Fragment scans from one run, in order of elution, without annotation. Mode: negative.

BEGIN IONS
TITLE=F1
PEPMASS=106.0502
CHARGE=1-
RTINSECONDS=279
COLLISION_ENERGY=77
106.0502 140
76.0396 999
75.0363 230
END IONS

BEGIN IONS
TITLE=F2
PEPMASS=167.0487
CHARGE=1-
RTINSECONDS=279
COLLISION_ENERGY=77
167.0488 171
124.0076 48
75.0556 772
64.9703 132
63.9625 999
43.0019 91
END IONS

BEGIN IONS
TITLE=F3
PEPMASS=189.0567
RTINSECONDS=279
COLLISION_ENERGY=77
189.0580 412
176.0405 77
147.0315 84
144.9622 66
117.0367 70
115.0209 172
107.0536 999
89.0245 71
76.0396 321
74.0241 40
71.0140 42
59.0139 43
42.9998 67
END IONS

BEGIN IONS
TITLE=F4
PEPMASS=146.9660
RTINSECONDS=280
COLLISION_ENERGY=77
61.9884 999
END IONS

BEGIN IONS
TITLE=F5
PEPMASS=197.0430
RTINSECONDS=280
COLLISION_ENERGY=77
178.9842 99
126.0562 43
61.9884 999
END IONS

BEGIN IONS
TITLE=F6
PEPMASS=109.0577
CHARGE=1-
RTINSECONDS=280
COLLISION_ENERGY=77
109.0580 746
81.9233 201
78.0439 999
76.0397 457
67.0302 258
43.9363 217
40.0461 211
END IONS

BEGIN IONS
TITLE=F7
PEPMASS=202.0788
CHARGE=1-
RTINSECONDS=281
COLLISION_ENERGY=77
61.9884 202
59.0139 999
END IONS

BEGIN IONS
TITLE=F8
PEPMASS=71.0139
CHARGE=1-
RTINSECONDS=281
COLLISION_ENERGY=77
71.0139 999
59.3345 21
48.0436 17
47.0643 18
46.1344 17
44.9982 54
43.0189 88
41.0033 212
END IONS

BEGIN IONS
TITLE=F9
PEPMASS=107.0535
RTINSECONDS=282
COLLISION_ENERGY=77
107.0536 446
76.0396 999
END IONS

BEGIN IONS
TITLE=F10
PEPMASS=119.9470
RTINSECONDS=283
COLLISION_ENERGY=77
119.9471 50
61.9884 999
END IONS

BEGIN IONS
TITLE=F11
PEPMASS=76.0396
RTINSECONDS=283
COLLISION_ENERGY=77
76.0396 999
69.8924 7
58.0291 48
47.9947 9
46.7652 13
41.9124 8
END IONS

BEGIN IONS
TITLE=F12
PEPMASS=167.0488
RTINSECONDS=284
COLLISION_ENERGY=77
167.0487 244
148.9734 115
140.9361 72
132.8683 200
87.8843 74
75.0556 743
64.9704 80
63.9625 999
43.0019 104
END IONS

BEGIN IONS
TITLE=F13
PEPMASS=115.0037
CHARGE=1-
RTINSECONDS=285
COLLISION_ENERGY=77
115.0038 420
71.0139 999
44.9982 87
43.0189 86
41.0033 120
END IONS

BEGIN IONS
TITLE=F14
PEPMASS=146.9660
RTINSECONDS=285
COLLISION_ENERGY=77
61.9884 999
END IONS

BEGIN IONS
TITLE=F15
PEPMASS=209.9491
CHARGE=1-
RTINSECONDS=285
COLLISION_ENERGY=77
209.9492 234
152.9961 62
61.9884 999
END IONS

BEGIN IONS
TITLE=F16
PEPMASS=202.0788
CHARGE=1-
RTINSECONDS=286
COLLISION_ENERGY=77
174.9929 52
159.0331 56
61.9884 173
59.0139 999
END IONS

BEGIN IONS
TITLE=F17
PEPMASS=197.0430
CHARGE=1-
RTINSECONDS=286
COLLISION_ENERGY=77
178.9836 80
61.9884 999
END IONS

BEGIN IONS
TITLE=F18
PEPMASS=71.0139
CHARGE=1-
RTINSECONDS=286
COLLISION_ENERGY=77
71.0139 999
53.0033 27
47.8054 20
45.5984 21
44.9982 68
44.7691 21
43.7373 23
43.0189 85
41.2484 19
41.0033 223
END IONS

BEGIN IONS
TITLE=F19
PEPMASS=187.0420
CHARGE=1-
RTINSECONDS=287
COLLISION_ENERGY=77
187.0419 979
115.0209 999
71.0139 47
42.9997 132
END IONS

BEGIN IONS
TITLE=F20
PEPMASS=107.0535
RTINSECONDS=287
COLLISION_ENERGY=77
107.0536 455
76.0396 999
END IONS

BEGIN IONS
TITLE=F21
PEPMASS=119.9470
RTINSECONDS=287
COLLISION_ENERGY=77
119.9472 57
61.9884 999
END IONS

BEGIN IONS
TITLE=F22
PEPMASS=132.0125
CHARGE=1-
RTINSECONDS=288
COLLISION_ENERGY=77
132.0124 467
87.0363 999
53.0785 93
44.9983 163
41.0308 142
END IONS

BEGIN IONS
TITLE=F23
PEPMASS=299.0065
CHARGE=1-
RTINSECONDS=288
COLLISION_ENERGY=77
217.0031 999
201.0260 64
174.9926 304
61.9884 68
59.0139 974
END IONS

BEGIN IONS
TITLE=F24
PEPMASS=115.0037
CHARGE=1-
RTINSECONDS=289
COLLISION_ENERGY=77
115.0037 446
71.0139 999
44.9982 95
43.0189 95
41.0033 125
END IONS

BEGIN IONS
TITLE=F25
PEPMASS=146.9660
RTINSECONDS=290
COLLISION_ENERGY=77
75.0556 56
61.9884 999
END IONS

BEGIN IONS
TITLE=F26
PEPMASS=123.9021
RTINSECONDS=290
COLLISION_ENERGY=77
123.9021 999
96.0456 35
79.9573 60
45.9186 26
41.9985 39
END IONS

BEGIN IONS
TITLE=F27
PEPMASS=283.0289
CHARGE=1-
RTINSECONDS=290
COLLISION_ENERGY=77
249.0493 189
203.1871 53
201.0255 788
181.9907 56
160.0072 76
157.0356 122
150.0326 59
61.9883 526
59.0139 999
57.9757 95
END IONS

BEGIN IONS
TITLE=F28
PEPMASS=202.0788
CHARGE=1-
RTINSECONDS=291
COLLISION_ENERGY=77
137.9407 48
84.0214 54
61.9884 240
59.0139 999
END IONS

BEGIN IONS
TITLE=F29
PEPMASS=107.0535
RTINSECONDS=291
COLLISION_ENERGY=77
107.0536 446
76.0396 999
58.0290 44
END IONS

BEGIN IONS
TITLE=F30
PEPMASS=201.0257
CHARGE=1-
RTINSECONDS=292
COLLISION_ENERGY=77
201.0256 101
157.0359 70
59.0139 999
END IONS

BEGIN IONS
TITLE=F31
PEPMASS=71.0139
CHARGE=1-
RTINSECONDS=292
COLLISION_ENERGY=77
71.0139 999
68.7072 23
58.6362 23
55.8555 26
50.7725 24
45.4501 25
45.2636 24
45.1715 23
44.9982 46
43.0189 124
42.3791 22
41.0033 214
40.1917 23
END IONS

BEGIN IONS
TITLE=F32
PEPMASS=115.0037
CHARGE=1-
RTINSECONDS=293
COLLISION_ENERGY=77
115.0038 413
71.0139 999
44.9982 91
43.0189 78
41.0033 101
END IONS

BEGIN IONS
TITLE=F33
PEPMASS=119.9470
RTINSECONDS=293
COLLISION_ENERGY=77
119.9471 65
61.9884 999
END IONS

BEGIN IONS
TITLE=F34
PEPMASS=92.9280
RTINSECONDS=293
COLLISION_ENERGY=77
92.9281 999
80.0574 50
62.9549 61
50.9944 52
END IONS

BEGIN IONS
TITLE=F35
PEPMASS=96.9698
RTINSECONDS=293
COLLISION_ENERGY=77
96.9698 595
73.0165 505
60.9931 999
END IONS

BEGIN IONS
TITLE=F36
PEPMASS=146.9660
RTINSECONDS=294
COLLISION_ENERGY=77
75.0556 52
61.9884 999
END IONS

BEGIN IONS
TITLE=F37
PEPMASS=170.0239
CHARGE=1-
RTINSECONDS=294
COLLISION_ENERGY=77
134.8653 190
134.0474 999
132.8680 76
126.0931 66
END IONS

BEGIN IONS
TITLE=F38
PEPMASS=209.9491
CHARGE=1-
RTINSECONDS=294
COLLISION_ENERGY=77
209.9489 202
78.9591 59
61.9884 999
END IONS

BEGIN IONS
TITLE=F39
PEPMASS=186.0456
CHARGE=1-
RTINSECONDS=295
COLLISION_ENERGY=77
115.0209 999
71.0139 50
42.9997 195
END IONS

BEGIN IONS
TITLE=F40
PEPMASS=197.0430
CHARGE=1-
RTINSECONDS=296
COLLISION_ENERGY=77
178.9838 115
61.9884 999
END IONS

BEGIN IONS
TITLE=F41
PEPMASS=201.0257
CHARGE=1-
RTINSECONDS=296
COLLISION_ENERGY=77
201.0255 124
157.0359 56
59.0139 999
END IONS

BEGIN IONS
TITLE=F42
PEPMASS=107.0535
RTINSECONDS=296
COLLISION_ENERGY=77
107.0536 366
76.0396 999
END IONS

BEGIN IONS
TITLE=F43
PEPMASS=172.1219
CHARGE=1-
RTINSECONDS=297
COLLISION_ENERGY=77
172.1219 999
154.0892 873
73.0154 393
END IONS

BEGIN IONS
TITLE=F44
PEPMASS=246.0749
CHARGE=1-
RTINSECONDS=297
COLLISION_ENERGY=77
164.0717 999
147.0453 360
72.0091 103
END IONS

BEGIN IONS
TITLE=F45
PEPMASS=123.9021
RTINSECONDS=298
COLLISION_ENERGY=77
123.9022 999
94.0298 15
92.9333 7
79.9574 8
61.9883 29
53.0644 6
41.9986 7
END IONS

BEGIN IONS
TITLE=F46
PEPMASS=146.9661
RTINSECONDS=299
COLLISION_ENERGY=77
61.9884 999
END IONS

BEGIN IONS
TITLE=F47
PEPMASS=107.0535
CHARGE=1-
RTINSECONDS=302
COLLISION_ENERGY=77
107.0536 417
76.0396 999
END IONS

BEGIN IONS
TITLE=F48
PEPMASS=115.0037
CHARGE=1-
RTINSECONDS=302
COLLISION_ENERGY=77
115.0038 425
71.0139 999
44.9982 86
43.0190 82
41.0033 115
END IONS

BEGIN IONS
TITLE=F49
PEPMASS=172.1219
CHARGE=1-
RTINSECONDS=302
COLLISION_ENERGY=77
172.1220 999
154.9476 110
154.0893 949
73.0154 427
61.9884 72
END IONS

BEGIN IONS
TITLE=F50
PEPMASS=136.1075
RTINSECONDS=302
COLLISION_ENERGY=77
136.1076 999
108.0456 5
66.0098 7
END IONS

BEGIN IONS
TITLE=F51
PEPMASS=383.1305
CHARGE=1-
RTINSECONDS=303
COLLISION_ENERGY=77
61.9884 999
END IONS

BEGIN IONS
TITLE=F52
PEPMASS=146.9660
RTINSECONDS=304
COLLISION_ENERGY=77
61.9884 999
END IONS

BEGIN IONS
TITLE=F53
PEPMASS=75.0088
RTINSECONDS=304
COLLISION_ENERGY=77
75.0088 999
72.9931 22
END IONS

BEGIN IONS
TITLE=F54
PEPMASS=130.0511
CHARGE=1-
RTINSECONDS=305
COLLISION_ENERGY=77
130.0512 115
86.0248 999
END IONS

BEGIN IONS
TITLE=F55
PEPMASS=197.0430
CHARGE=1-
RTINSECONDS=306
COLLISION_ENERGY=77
178.9834 73
76.9702 49
61.9884 999
END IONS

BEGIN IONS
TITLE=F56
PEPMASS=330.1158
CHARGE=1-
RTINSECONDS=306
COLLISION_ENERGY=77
61.9884 999
END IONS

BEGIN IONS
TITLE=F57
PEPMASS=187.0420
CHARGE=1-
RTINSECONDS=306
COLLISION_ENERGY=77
187.0419 999
159.0150 46
115.0209 741
61.9885 49
59.0139 67
44.9982 38
42.9997 81
END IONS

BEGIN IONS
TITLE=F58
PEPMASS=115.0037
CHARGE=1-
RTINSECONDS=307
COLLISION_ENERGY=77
115.0038 424
87.0088 42
71.0139 999
44.9982 92
43.0189 76
41.0033 108
END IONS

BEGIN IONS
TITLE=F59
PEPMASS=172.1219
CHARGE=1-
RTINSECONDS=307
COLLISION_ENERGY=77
172.1220 999
154.9474 257
154.0892 949
134.0473 74
76.9702 69
73.0154 438
61.9884 81
END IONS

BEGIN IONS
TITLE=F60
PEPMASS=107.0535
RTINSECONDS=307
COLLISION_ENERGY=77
107.0535 400
76.0396 999
58.0291 50
END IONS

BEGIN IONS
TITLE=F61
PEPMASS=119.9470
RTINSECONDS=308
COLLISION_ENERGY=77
119.9473 59
87.0628 57
79.9575 156
76.9700 68
61.9884 999
46.0736 64
45.9936 54
43.9431 65
END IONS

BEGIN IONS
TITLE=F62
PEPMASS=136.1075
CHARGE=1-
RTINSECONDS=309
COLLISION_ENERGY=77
136.1076 999
109.9422 14
108.0456 15
66.0098 12
END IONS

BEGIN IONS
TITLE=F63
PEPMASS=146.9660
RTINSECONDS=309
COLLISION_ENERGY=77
61.9884 999
END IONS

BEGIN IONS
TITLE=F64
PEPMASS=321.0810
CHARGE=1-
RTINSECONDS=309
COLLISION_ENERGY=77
304.0669 999
286.0569 50
260.0598 269
240.0852 68
232.0456 192
226.0893 937
189.0397 55
188.0387 68
172.0787 167
138.0173 60
94.9808 79
76.9701 248
71.0139 328
END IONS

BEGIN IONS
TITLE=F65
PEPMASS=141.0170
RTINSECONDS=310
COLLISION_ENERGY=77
59.0139 999
END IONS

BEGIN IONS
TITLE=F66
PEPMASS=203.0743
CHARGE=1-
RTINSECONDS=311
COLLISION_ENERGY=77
125.0068 152
116.0509 167
68.0013 164
59.0139 999
END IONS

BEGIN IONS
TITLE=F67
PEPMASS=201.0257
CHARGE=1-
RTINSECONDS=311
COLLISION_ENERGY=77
201.0256 120
157.0358 67
59.0139 999
END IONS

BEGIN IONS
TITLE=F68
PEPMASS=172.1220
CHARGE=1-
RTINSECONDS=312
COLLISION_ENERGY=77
172.1220 999
163.9765 37
154.9474 325
154.8140 38
154.0892 895
88.0406 47
76.9701 87
73.0154 383
END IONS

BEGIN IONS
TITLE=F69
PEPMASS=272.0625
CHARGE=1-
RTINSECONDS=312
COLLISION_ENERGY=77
218.9883 43
135.3052 41
130.0876 116
90.3164 43
88.3240 44
72.4260 51
61.9884 999
51.5619 50
END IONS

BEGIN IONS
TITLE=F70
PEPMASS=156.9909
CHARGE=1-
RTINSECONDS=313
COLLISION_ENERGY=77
112.9225 281
59.0139 999
END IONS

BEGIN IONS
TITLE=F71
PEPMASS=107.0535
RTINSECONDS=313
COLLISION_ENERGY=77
107.0536 418
76.0396 999
END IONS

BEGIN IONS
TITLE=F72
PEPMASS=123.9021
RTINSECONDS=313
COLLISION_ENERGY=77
123.9023 999
111.1162 11
94.0299 25
91.1068 10
79.9574 21
76.0072 10
46.9937 10
41.9985 15
END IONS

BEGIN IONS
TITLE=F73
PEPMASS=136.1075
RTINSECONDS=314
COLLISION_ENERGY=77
136.1076 999
END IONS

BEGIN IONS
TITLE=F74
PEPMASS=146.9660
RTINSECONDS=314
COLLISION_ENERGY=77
61.9884 999
END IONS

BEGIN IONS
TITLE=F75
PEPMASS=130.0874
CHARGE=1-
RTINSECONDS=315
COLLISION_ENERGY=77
130.0875 999
86.0248 19
END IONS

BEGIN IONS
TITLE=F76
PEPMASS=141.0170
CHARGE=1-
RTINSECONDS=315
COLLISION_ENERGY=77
59.0139 999
END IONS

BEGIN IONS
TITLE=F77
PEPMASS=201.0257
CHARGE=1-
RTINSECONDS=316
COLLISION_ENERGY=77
201.0256 101
157.0358 67
59.0139 999
END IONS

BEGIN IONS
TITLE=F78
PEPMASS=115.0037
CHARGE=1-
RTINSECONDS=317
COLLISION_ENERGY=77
115.0038 372
71.0139 999
44.9982 92
43.0190 86
41.0033 144
END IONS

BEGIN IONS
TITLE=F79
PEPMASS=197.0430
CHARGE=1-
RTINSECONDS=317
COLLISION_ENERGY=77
178.9837 86
61.9884 999
END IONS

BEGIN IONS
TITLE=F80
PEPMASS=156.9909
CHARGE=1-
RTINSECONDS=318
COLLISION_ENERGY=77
112.9226 175
59.0139 999
END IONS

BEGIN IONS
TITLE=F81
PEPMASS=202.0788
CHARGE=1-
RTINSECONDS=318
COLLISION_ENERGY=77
174.9927 56
159.0333 51
116.0508 43
61.9884 114
59.0139 999
END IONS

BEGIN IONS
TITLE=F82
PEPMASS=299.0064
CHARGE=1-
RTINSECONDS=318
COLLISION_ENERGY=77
217.0031 999
201.0261 44
174.9925 348
61.9885 60
59.0139 949
END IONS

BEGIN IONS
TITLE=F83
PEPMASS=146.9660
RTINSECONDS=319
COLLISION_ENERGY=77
61.9884 999
END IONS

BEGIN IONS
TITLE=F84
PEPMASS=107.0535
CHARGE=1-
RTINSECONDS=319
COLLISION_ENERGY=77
107.0536 435
76.0396 999
END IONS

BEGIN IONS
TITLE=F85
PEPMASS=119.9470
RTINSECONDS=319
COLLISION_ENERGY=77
119.9472 62
61.9884 999
END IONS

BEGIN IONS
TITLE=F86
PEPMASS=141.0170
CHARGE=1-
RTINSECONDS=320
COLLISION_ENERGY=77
59.0139 999
END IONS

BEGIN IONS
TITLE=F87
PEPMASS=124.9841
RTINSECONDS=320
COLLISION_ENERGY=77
61.9884 999
END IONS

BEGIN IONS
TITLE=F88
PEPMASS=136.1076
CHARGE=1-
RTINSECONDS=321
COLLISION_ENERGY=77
136.1075 999
109.9421 10
108.0457 11
66.0098 19
63.9624 8
END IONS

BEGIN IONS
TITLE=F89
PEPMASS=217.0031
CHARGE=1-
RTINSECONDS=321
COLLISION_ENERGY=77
217.0031 172
174.9924 256
59.0138 999
END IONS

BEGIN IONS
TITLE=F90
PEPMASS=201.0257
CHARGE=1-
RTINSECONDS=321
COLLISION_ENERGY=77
201.0256 108
157.0356 60
59.0139 999
END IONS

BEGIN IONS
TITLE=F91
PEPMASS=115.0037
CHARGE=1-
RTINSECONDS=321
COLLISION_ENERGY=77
115.0038 356
71.0139 999
44.9982 89
43.0189 83
41.0033 104
END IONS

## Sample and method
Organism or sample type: Mus musculus
Acquired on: Thermo orbitrap exploris 240
Study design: Differentiated mouse brown adipocytes, control (empty vector) and MBC knockout, were traced with 13C-labelled branched-chain amino acids (Leu, Ile, Val) to follow carbon flux. Cells were collected at 2, 6 and 24 h after switching to the tracer medium, with unlabeled control cells.
Time: 24 h
Material: differentiated brown adipocytes
Genotype: control (empty vector)
Treatment: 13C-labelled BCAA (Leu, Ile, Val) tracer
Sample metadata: Cell
Dataset: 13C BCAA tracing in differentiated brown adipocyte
